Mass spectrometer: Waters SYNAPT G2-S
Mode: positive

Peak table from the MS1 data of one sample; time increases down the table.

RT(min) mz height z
7.32 226.180 2.1e2 -
7.32 142.034 1.5e2 -
7.36 213.113 2.0e2 -
7.36 836.232 1.6e2 -
7.36 230.249 1.6e2 -
7.36 272.148 1.4e2 -
7.38 710.204 4.3e2 -
7.38 254.101 3.9e2 -
7.38 346.309 2.3e2 -
7.38 125.023 1.7e2 -
7.38 693.170 1.4e2 -
7.39 515.537 3.9e2 -
7.39 170.128 2.8e2 -
7.39 148.087 1.7e2 -
7.39 125.026 1.5e2 -
7.39 612.181 1.3e2 -
7.39 136.932 1.2e2 -
7.41 230.141 2.6e2 -
7.41 129.139 1.7e2 -
7.41 240.232 1.4e2 -
7.41 332.357 1.4e2 -
7.43 362.366 4.2e2 -
7.43 326.376 2.5e2 -
7.43 112.896 1.5e2 -
7.43 711.207 1.5e2 -
7.44 348.328 2.4e2 -
7.44 199.180 1.8e2 -
7.44 388.392 1.6e2 -
7.46 176.875 2.6e2 -
7.46 687.199 2.0e2 -
7.46 196.878 1.6e2 -
7.46 180.903 1.3e2 -
7.48 268.297 2.3e2 -
7.48 182.190 2.2e2 -
7.48 688.200 1.5e2 -
7.50 299.149 2.5e2 -
7.50 230.247 2.3e2 -
7.50 227.110 1.9e2 -
7.50 144.102 1.6e2 -
7.50 570.453 1.3e2 -
7.50 170.093 1.2e2 -
7.51 125.070 1.7e2 -
7.51 460.476 1.2e2 -
7.53 761.213 3.2e2 -
7.53 242.283 1.7e2 -
7.53 231.124 1.7e2 -
7.56 275.106 1.9e2 -
7.56 832.253 1.8e2 -
7.56 693.181 1.7e2 -
7.58 187.126 1.8e2 -
7.59 268.298 2.6e2 -
7.59 170.129 1.9e2 -
7.59 226.181 1.6e2 -
7.63 686.202 3.5e2 -
7.66 834.230 3.9e2 1
7.66 610.181 3.2e2 -
7.66 169.130 3.0e2 -
7.66 258.279 2.8e2 -
7.66 194.153 2.5e2 -
7.66 487.505 2.1e2 -
7.68 143.030 2.1e2 -
7.68 761.205 1.9e2 -
7.70 833.231 4.3e2 -
7.70 125.108 1.6e2 -
7.71 486.507 2.1e2 -
7.71 612.184 1.7e2 -
7.73 171.150 2.7e2 -
7.73 354.280 1.6e2 -
7.75 142.035 2.4e2 -
7.77 132.102 1.2e2 -
7.77 114.067 1.2e2 -
7.78 761.228 1.9e2 -
7.78 129.139 1.4e2 -
7.80 326.374 1.6e2 -
7.80 429.239 1.5e2 -
7.83 458.462 1.9e2 -
7.86 834.235 3.9e2 -
7.86 209.172 1.5e2 -
7.86 144.102 1.4e2 -
7.88 256.118 1.6e2 -
7.88 181.169 1.4e2 -
7.90 124.088 3.0e2 -
7.90 280.096 2.5e2 -
7.90 711.209 2.0e2 -
7.91 459.473 3.5e2 -
7.91 178.950 2.9e2 -
7.91 160.901 2.4e2 -
7.93 236.149 2.5e2 -
7.93 175.132 1.3e2 -
7.95 759.209 3.9e2 -
7.95 399.249 1.7e2 -
7.98 834.249 2.0e2 -
7.98 760.203 2.0e2 -
8.00 760.225 3.6e2 -
8.00 346.314 1.6e2 -
8.02 207.123 1.6e2 -
8.02 388.390 1.2e2 -
8.02 144.101 1.2e2 -
8.02 355.068 1.2e2 -
8.03 196.877 1.8e2 -
8.05 686.197 4.2e2 -
8.05 610.177 3.0e2 -
8.05 112.112 1.3e2 -
8.05 575.281 1.2e2 -
8.07 125.026 1.4e2 -
8.10 710.209 2.7e2 -
8.10 515.541 2.0e2 -
8.10 376.357 1.8e2 -
8.10 753.228 1.6e2 -
8.10 125.071 1.3e2 -
8.11 230.140 3.4e2 -
8.11 212.091 1.5e2 -
8.11 199.180 1.2e2 -
8.13 241.272 4.3e2 -
8.13 833.241 4.2e2 -
8.13 170.081 2.9e2 -
8.13 752.231 1.9e2 -
8.13 130.087 1.5e2 -
8.13 203.149 1.5e2 -
8.15 171.149 3.3e2 -
8.15 610.181 3.0e2 -
8.15 326.377 2.6e2 -
8.17 236.148 3.7e2 -
8.17 226.180 1.3e2 -
8.18 217.104 3.5e2 -
8.18 346.310 2.6e2 -
8.20 101.008 1.3e2 -
8.20 129.139 1.2e2 -
8.22 751.216 2.1e2 -
8.22 268.295 1.6e2 -
8.22 687.191 1.5e2 -
8.22 731.132 1.4e2 -
8.23 832.242 4.5e2 -
8.23 832.221 2.5e2 -
8.23 761.203 1.8e2 -
8.23 346.346 1.3e2 -
8.25 170.128 3.1e2 -
8.27 247.165 1.9e2 -
8.27 612.180 1.4e2 -
8.29 429.239 1.4e2 -
8.30 227.109 3.1e2 -
8.30 487.504 2.8e2 -
8.30 165.113 2.0e2 -
8.32 758.208 4.2e2 -
8.32 833.232 3.7e2 -
8.32 375.096 2.4e2 -
8.32 355.068 1.2e2 -
8.32 130.087 1.2e2 -
8.34 212.237 3.5e2 -
8.34 362.368 3.0e2 -
8.34 381.146 2.6e2 -
8.34 149.023 1.9e2 -
8.34 253.152 1.3e2 -
8.37 388.390 1.8e2 -
8.37 195.121 1.2e2 -
8.37 231.123 1.2e2 -
8.38 139.123 1.9e2 -
8.40 309.164 2.1e2 -
8.40 126.022 1.5e2 -
8.42 275.107 1.9e2 -
8.42 148.086 1.5e2 -
8.42 332.934 1.4e2 -
8.42 688.196 1.3e2 -
8.42 129.104 1.2e2 -
8.43 711.198 2.0e2 -
8.43 686.184 1.5e2 -
8.45 835.238 2.9e2 -
8.45 611.181 2.1e2 -
8.45 226.179 2.1e2 -
8.45 181.170 1.6e2 -
8.45 610.189 1.4e2 -
8.47 315.086 2.1e2 -
8.49 170.092 2.3e2 -
8.49 150.112 2.0e2 -
8.50 196.868 2.6e2 -
8.50 376.353 1.4e2 -
8.52 103.076 2.5e2 -
8.52 762.216 2.5e2 -
8.52 693.175 1.7e2 -
8.52 612.178 1.4e2 -
8.52 308.185 1.3e2 -
8.52 136.061 1.3e2 -
8.54 142.034 1.9e2 -
8.54 381.148 1.8e2 -
8.54 178.950 1.7e2 -
8.54 213.114 1.4e2 -
8.54 836.235 1.2e2 -
8.55 176.874 2.2e2 -
8.55 199.180 1.5e2 -
8.55 226.144 1.3e2 -
8.55 209.153 1.2e2 -
8.57 268.299 3.5e2 -
8.57 348.325 2.7e2 -
8.57 711.208 1.4e2 -
8.57 112.112 1.3e2 -
8.57 834.218 1.2e2 -
8.59 752.227 2.2e2 -
8.63 362.368 3.1e2 -
8.63 196.876 2.1e2 -
8.63 173.079 1.3e2 -
8.63 143.030 1.2e2 -
8.65 169.133 3.1e2 -
8.65 315.081 1.6e2 -
8.67 335.340 2.7e2 -
8.67 149.022 2.0e2 -
8.67 550.625 1.4e2 -
8.69 210.112 2.2e2 -
8.70 388.393 2.2e2 -
8.70 384.070 2.0e2 -
8.70 195.118 1.6e2 -
8.70 255.104 1.5e2 -
8.70 253.151 1.4e2 -
8.72 710.204 3.9e2 -
8.72 136.930 2.5e2 -
8.72 230.247 2.0e2 -
8.72 362.886 2.0e2 -
8.72 240.232 1.9e2 -
8.72 206.043 1.7e2 -
8.72 178.951 1.7e2 -
8.72 144.982 1.4e2 -
8.74 340.900 1.9e2 -
8.74 256.117 1.7e2 -
8.74 237.151 1.5e2 -
8.74 414.882 1.3e2 -
8.75 182.987 3.7e2 -
8.75 438.841 3.1e2 -
8.75 332.883 1.8e2 -
8.77 283.128 3.0e2 -
8.77 454.816 2.3e2 -
8.77 257.932 2.1e2 -
8.77 187.125 1.7e2 -
8.77 180.985 1.3e2 -
8.77 388.389 1.2e2 -
8.77 354.861 1.2e2 -
8.79 416.859 4.3e2 -
8.79 218.929 3.0e2 -
8.81 234.907 2.6e2 -
8.81 318.917 2.4e2 -
8.81 184.060 1.6e2 -
8.82 212.091 2.0e2 -
8.82 327.199 1.4e2 -
8.82 336.890 1.4e2 -
8.84 161.979 3.4e2 -
8.84 362.369 2.3e2 -
8.84 118.088 1.8e2 -
8.84 356.873 1.5e2 -
8.86 194.153 2.6e2 -
8.86 118.085 1.8e2 -
8.86 230.249 1.7e2 -
8.86 217.104 1.3e2 -
8.86 164.093 1.3e2 -
8.86 103.955 1.3e2 -
8.86 180.103 1.2e2 -
8.87 149.024 1.4e2 -
8.90 253.157 2.0e2 -
8.90 176.961 1.3e2 -
8.92 218.931 2.6e2 -
8.92 762.209 1.6e2 -
8.92 144.102 1.3e2 -
8.92 125.071 1.2e2 -
8.94 148.087 2.3e2 -
8.97 611.183 2.0e2 1
8.97 309.161 1.2e2 -
8.99 143.029 1.5e2 -
9.01 180.974 2.0e2 -
9.02 610.178 3.4e2 -
9.02 318.915 1.3e2 -
9.06 836.232 1.4e2 -
9.06 206.043 1.2e2 -
9.07 834.240 4.2e2 -
9.07 711.210 1.5e2 -
9.09 834.224 2.1e2 -
9.09 611.179 1.9e2 -
9.09 313.138 1.6e2 -
9.13 255.131 1.9e2 -
9.13 237.152 1.5e2 -
9.14 241.274 1.8e2 -
9.17 761.219 2.8e2 -
9.17 130.086 1.7e2 -
9.17 230.248 1.7e2 -
9.17 133.063 1.6e2 -
9.17 136.061 1.2e2 -
9.19 283.128 3.5e2 -
9.19 169.133 3.1e2 -
9.19 315.083 2.9e2 -
9.19 362.369 2.7e2 -
9.19 187.126 1.8e2 -
9.19 180.903 1.5e2 -
9.21 486.501 3.9e2 1
9.21 348.323 2.7e2 -
9.21 381.146 2.3e2 -
9.21 760.204 2.1e2 -
9.21 693.178 2.0e2 -
9.21 170.093 1.6e2 -
9.22 170.128 3.1e2 -
9.22 268.298 2.8e2 -
9.22 129.102 1.6e2 -
9.22 199.181 1.5e2 -
9.22 401.116 1.4e2 -
9.24 687.197 2.1e2 -
9.24 401.120 2.0e2 -
9.24 189.159 1.4e2 -
9.24 195.121 1.4e2 -
9.26 710.202 2.8e2 -
9.26 255.133 2.4e2 -
9.26 346.308 1.8e2 -
9.27 362.366 3.2e2 -
9.27 247.164 1.3e2 -
9.27 143.031 1.2e2 -
9.29 381.150 1.5e2 -
9.29 299.109 1.5e2 -
9.29 280.965 1.4e2 -
9.31 217.102 1.6e2 -
9.33 196.877 2.2e2 -
9.33 332.958 1.4e2 -
9.33 228.089 1.2e2 -
9.33 780.247 1.2e2 -
9.34 354.285 2.5e2 -
9.34 761.208 2.4e2 -
9.34 459.195 2.1e2 -
9.34 101.060 1.5e2 -
9.38 354.282 2.1e2 -
9.38 332.299 1.6e2 -
9.38 374.339 1.4e2 -
9.39 182.191 2.2e2 -
9.39 226.179 1.9e2 -
9.39 103.076 1.8e2 -
9.39 150.113 1.4e2 -
9.39 234.907 1.4e2 -
9.39 687.205 1.3e2 -
9.41 253.153 2.8e2 -
9.41 166.098 2.1e2 -
9.41 212.092 1.8e2 -
9.41 335.337 1.8e2 -
9.44 762.217 1.7e2 -
9.44 107.060 1.7e2 -
9.44 136.062 1.4e2 -
9.46 362.884 1.6e2 -
9.47 834.229 3.2e2 1
9.47 313.136 2.7e2 -
9.49 610.188 1.8e2 -
9.49 311.162 1.2e2 -
9.51 693.182 1.3e2 -
9.53 280.963 3.6e2 -
9.53 118.086 1.4e2 -
9.53 164.092 1.4e2 -
9.56 171.149 2.7e2 -
9.56 354.286 2.4e2 -
9.56 316.907 1.5e2 -
9.56 130.086 1.2e2 -
9.58 760.210 2.4e2 -
9.58 318.917 2.1e2 -
9.59 150.112 1.4e2 -
9.59 332.877 1.4e2 -
9.61 388.393 1.5e2 -
9.61 752.231 1.4e2 -
9.63 333.029 1.2e2 -
9.65 326.376 2.8e2 -
9.65 313.140 2.4e2 -
9.65 340.898 2.3e2 -
9.65 182.987 2.3e2 -
9.65 218.931 1.9e2 -
9.65 324.928 1.5e2 -
9.66 169.134 3.2e2 -
9.66 348.321 2.0e2 -
9.66 165.114 1.4e2 -
9.68 832.249 2.4e2 -
9.68 313.136 2.2e2 -
9.71 611.178 1.8e2 -
9.71 687.200 1.5e2 -
9.71 125.027 1.4e2 -
9.71 711.205 1.2e2 -
9.73 612.185 1.5e2 -
9.74 833.241 3.5e2 -
9.74 170.081 3.2e2 -
9.74 309.164 2.7e2 -
9.74 199.181 2.6e2 -
9.74 149.023 2.5e2 -
9.74 835.245 2.1e2 -
9.74 332.985 1.5e2 -
9.74 612.175 1.3e2 -
9.74 396.831 1.2e2 -
9.76 832.227 2.7e2 -
9.79 515.540 2.8e2 -
9.79 762.212 1.9e2 -
9.81 348.330 1.8e2 -
9.81 283.172 1.3e2 -
9.83 515.532 1.7e2 -
9.83 237.151 1.6e2 -
9.83 332.877 1.3e2 -
9.85 195.121 1.3e2 -
9.86 686.200 3.5e2 -
9.86 348.326 3.4e2 -
9.86 230.247 2.4e2 -
9.88 255.136 2.1e2 -
9.91 149.024 2.5e2 -
9.93 354.284 2.7e2 -
9.93 280.095 2.2e2 -
9.93 834.225 1.9e2 -
9.93 753.208 1.4e2 -
